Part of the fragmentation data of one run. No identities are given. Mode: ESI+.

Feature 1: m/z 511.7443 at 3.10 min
<pre>
425.037|18
310.109|17
288.001|25
268.160|41
267.154|100
257.085|18
181.048|71
152.038|17
122.081|23
117.071|19
</pre>

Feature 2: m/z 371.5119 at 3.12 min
<pre>
348.153|68
309.104|43
307.176|44
228.104|49
209.151|53
191.142|100
181.088|41
149.136|46
137.096|64
133.101|79
</pre>

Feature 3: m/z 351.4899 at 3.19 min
<pre>
349.163|70
348.668|51
340.701|51
329.091|50
310.087|52
256.034|52
232.127|100
155.095|51
133.093|55
80.965|55
</pre>

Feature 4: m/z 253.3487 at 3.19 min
<pre>
235.058|63
234.144|90
226.889|86
219.097|69
211.091|65
172.897|67
160.055|100
153.023|88
143.069|78
95.046|82
</pre>

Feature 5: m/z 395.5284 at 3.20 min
<pre>
393.186|100
388.000|65
362.196|72
347.376|62
296.140|75
233.122|86
217.088|78
211.094|96
204.044|81
137.042|62
</pre>

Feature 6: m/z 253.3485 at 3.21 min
<pre>
251.120|72
251.057|85
223.094|80
215.996|70
215.100|100
208.133|85
185.865|68
163.074|75
103.023|98
91.055|80
</pre>

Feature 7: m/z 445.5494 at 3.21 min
<pre>
443.262|77
418.069|100
403.161|79
397.148|95
382.194|87
382.062|90
295.147|94
233.071|77
153.058|84
74.938|84
</pre>

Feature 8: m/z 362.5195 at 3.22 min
<pre>
341.212|39
328.266|39
327.207|41
324.220|51
243.148|62
221.137|100
199.126|75
177.111|83
155.098|70
133.086|73
</pre>

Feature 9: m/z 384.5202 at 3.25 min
<pre>
382.315|98
382.220|95
378.187|75
377.719|80
374.722|94
373.720|75
373.201|83
363.098|100
331.148|72
190.000|71
</pre>

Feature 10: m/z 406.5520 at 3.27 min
<pre>
404.700|56
404.226|44
404.200|40
399.761|44
395.724|85
395.222|100
353.129|41
320.676|39
210.118|45
188.099|46
</pre>

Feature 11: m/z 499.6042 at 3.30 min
<pre>
406.159|83
356.212|89
351.199|100
339.088|96
187.012|98
182.099|100
151.044|81
149.058|87
138.064|98
111.084|91
</pre>

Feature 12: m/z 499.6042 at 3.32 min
<pre>
428.259|83
410.727|76
304.085|83
293.064|86
260.154|100
242.120|79
235.090|78
181.044|76
147.129|75
143.841|81
</pre>

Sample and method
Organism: Homo sapiens
Acquired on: maXis
Material: skin swab
Method: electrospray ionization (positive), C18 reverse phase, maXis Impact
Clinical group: healthy
Extract: ethanol-water (1:1)
Data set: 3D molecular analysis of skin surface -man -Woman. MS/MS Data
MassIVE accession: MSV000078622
